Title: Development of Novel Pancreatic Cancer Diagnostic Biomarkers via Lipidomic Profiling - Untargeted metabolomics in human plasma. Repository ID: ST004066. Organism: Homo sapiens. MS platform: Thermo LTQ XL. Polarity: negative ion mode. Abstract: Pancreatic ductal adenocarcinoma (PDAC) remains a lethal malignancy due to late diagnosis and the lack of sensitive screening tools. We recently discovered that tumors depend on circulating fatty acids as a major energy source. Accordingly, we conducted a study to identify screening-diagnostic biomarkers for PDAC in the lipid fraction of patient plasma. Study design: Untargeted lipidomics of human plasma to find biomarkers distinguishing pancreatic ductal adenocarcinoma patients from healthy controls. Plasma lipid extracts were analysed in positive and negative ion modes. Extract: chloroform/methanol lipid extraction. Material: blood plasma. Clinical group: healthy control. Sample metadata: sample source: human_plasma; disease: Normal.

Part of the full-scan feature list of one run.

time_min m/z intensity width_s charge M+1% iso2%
5.67 888.564 2.4e4 9 - - -
5.70 846.582 1.7e4 5 - - -
5.75 172.966 1.2e4 5 - - -
5.79 499.376 7.3e4 5 1 36 -
5.85 679.511 2.4e4 6 - - -
5.85 863.560 1.9e4 12 1 59 -
5.89 157.011 4.3e4 23 - - -
5.89 293.174 2.4e4 12 - - -
5.89 129.975 1.4e4 4 - - -
5.91 180.972 1.4e5 33 - - -
5.91 384.933 2.7e4 14 - - -
5.91 238.930 2.1e4 16 - - -
5.92 112.985 5.8e5 58 1 2 -
5.92 248.959 1.9e5 23 - - -
5.92 316.946 9.3e4 15 - - -
5.92 102.957 2.8e4 16 - - -
5.94 729.610 5.9e4 7 1 48 -
5.97 499.377 1.6e4 3 - - -
5.98 709.642 2.1e4 5 - - -
6.02 787.517 1.7e4 6 - - -
6.03 719.530 1.1e5 7 1 39 -
6.10 653.580 4.1e4 6 1 39 -
6.15 745.546 1.2e5 7 1 47 12
6.16 128.974 9.5e3 4 - - -
6.18 813.534 1.7e4 6 - - -
6.22 554.476 1.5e4 4 - - -
6.25 118.992 1.4e4 83 - - -
6.25 139.006 9.4e3 9 - - -
6.26 238.930 1.4e4 13 - - -
6.27 384.933 2.0e4 14 - - -
6.29 316.946 6.8e4 15 - - -
6.30 113.989 1.3e4 13 - - -
6.38 733.545 3.9e4 8 1 49 -
6.38 774.524 2.6e4 8 - - -
6.46 800.539 2.9e4 6 1 43 -
6.46 744.558 1.1e4 4 - - -
6.53 110.984 3.6e4 14 - - -
6.53 128.974 2.5e4 11 - - -
6.53 102.975 1.5e4 4 - - -
6.54 154.974 6.3e4 20 - - -
6.56 824.539 9.8e4 10 1 51 -
6.56 250.144 1.2e4 58 - - -
6.59 172.966 1.2e4 13 - - -
6.62 850.555 1.4e4 6 - - -
6.62 248.959 1.3e4 3 - - -
6.63 800.539 3.4e4 6 1 44 -
6.65 826.555 2.9e4 6 1 52 -
6.66 139.007 7.5e3 26 - - -
6.71 815.548 8.2e3 6 - - -
6.72 747.561 1.9e5 7 1 43 10
6.72 737.533 6.9e3 5 - - -
6.74 145.750 6.0e3 8 - - -
6.82 850.556 6.3e4 9 1 53 14
6.88 762.503 9.4e3 6 - - -
6.91 776.540 2.1e4 6 1 42 -
6.91 773.577 9.0e3 6 - - -
6.93 180.973 6.6e3 14 - - -
6.96 582.507 2.1e4 8 1 40 -
6.98 826.555 7.4e4 8 1 51 14
7.06 852.571 8.2e3 9 - - -
7.11 102.975 4.3e4 11 - - -
7.11 128.974 4.0e4 30 - - -
7.15 802.555 9.5e4 14 1 48 14
7.24 115.156 6.8e3 8 - - -
7.24 746.509 6.6e3 5 - - -
7.27 828.571 4.7e4 22 1 49 15
7.33 852.571 2.7e4 7 1 56 -
7.36 218.971 1.4e4 10 - - -
7.38 102.975 2.6e4 5 - - -
7.41 722.509 7.2e4 6 1 45 -
7.41 469.322 5.0e4 11 - - -
7.50 112.985 2.5e6 8 1 2 1
7.50 748.524 1.1e5 8 1 44 -
7.50 140.994 1.0e5 11 - - -
7.50 495.322 6.8e4 12 1 28 -
7.50 129.975 3.3e4 5 - - -
7.51 180.972 9.4e4 8 - - -
7.52 698.509 3.9e4 6 - - -
7.53 248.959 6.3e4 6 - - -
7.53 110.984 6.0e4 6 - - -
7.53 157.011 5.6e4 8 - - -
7.53 343.993 5.0e4 14 - - -
7.53 581.523 4.5e4 6 - - -
7.53 128.974 4.4e4 5 - - -
7.60 812.576 2.4e4 6 1 50 -
7.61 816.571 1.2e4 4 - - -
7.64 775.592 4.9e4 7 1 46 -
7.64 162.982 1.7e4 197 - - -
7.64 838.591 9.7e3 5 - - -
7.69 778.556 1.5e4 6 - - -
7.71 878.587 2.4e4 7 1 50 -
7.82 804.572 1.0e5 13 1 47 13
7.98 854.587 4.6e4 9 1 51 -
7.98 158.978 6.5e3 7 - - -
8.01 180.972 1.5e4 11 - - -
8.01 218.971 9.8e3 11 - - -
8.03 172.966 8.4e3 9 - - -
8.11 102.975 3.5e4 11 - - -
8.16 250.144 9.6e3 46 - - -
8.19 742.535 5.1e3 5 - - -
8.22 830.586 9.8e4 19 1 48 13
8.34 139.007 9.7e3 35 - - -
8.37 316.946 3.9e4 9 - - -
8.37 384.933 1.1e4 4 - - -
8.40 102.957 1.3e4 9 - - -
8.40 113.989 9.7e3 9 - - -
8.45 750.540 2.3e4 8 1 54 -
8.51 250.144 8.9e3 8 - - -
8.52 856.603 5.0e4 13 1 51 -
8.57 172.966 1.2e4 28 - - -
8.69 726.540 1.8e4 8 - - -
8.69 609.554 1.2e4 4 - - -
8.72 180.972 1.3e5 24 - - -
8.72 102.957 2.3e4 18 - - -
8.72 174.955 1.4e4 16 - - -
8.74 248.959 1.7e5 16 - - -
8.74 316.946 8.0e4 15 - - -
8.74 384.933 2.6e4 13 - - -
8.74 157.011 1.7e4 44 - - -
8.75 238.930 1.4e4 10 - - -
8.78 113.989 1.3e4 27 - - -
8.87 803.624 5.3e4 10 1 47 -
8.90 829.639 2.7e4 22 1 41 -
8.99 218.971 1.8e4 72 - - -
9.00 118.992 1.4e4 99 - - -
9.00 172.966 1.4e4 29 - - -
9.06 110.984 4.5e4 27 - - -
9.08 832.602 7.2e4 17 1 50 16
9.08 250.143 1.2e4 8 - - -
9.17 855.655 2.8e4 15 1 56 -
9.25 638.570 1.8e4 7 - - -
9.46 343.993 3.1e4 77 - - -
9.46 170.944 1.2e4 7 - - -
9.48 664.585 1.9e4 7 - - -
9.54 690.600 1.9e4 10 - - -
9.60 817.640 1.4e4 9 - - -
9.88 843.654 1.6e4 9 - - -
10.01 157.011 2.8e4 68 - - -
10.01 113.989 1.7e4 66 - - -
10.09 180.972 2.1e5 65 - - -
10.09 316.946 1.6e5 60 - - -
10.09 384.933 6.4e4 58 - - -
10.09 452.920 2.4e4 39 - - -
10.10 248.959 2.9e5 63 1 5 -
10.12 102.957 4.4e4 58 - - -
10.12 170.944 1.5e4 42 - - -
10.12 104.954 1.5e4 27 - - -
10.13 238.931 3.5e4 58 - - -
10.13 129.975 2.5e4 37 - - -
10.13 306.918 2.4e4 56 - - -
10.18 174.955 2.2e4 64 - - -
10.43 857.670 5.9e4 18 1 49 -
10.43 831.654 4.9e4 16 1 49 -
10.47 218.971 1.4e4 31 - - -
10.47 118.992 1.2e4 15 - - -
10.48 110.984 3.9e4 18 - - -
10.48 172.966 1.1e4 13 - - -
10.48 139.007 8.8e3 11 - - -
10.87 666.600 4.0e4 12 1 44 -
10.92 692.615 3.9e4 15 1 47 -
11.28 692.616 2.8e4 12 - - -
11.42 845.670 2.6e4 15 1 50 -
11.89 680.616 2.8e4 11 - - -
11.92 113.989 1.9e4 119 - - -
11.98 157.011 2.7e4 146 - - -
11.98 170.944 2.1e4 88 - - -
11.98 128.975 2.0e4 126 - - -
12.00 384.933 1.2e5 54 - - -
12.00 452.920 4.7e4 50 - - -
12.00 306.917 3.8e4 54 - - -
12.00 242.943 2.3e4 58 - - -
12.00 249.963 1.8e4 86 - - -
12.17 104.954 1.7e4 11 - - -
12.24 374.905 1.5e4 13 - - -
12.52 110.984 2.3e4 27 - - -
12.52 218.971 1.5e4 14 - - -
12.52 162.982 1.3e4 16 - - -
12.54 859.686 4.0e4 19 1 53 -
12.91 374.905 1.5e4 13 - - -
12.97 249.963 1.6e4 22 - - -
13.06 694.631 7.9e4 15 1 48 -
13.07 684.602 1.8e4 8 - - -
13.45 249.963 1.6e4 15 - - -
13.69 157.011 4.1e4 8 - - -
13.69 170.944 3.2e4 273 - - -
13.69 113.989 3.0e4 154 - - -
13.69 104.954 2.9e4 138 - - -
14.78 240.927 1.6e4 8 - - -
14.84 157.011 1.6e4 23 - - -
15.22 240.928 1.8e4 13 - - -
15.50 157.011 2.2e4 42 - - -
15.53 240.927 1.8e4 8 - - -
15.77 240.928 1.8e4 14 - - -
16.09 113.989 1.9e4 43 - - -
16.09 240.928 1.7e4 16 - - -
16.09 104.954 1.7e4 4 - - -
16.14 310.930 1.7e4 7 - - -
16.32 249.963 2.1e4 203 - - -
16.34 104.954 1.7e4 7 - - -
16.82 113.989 1.7e4 5 - - -
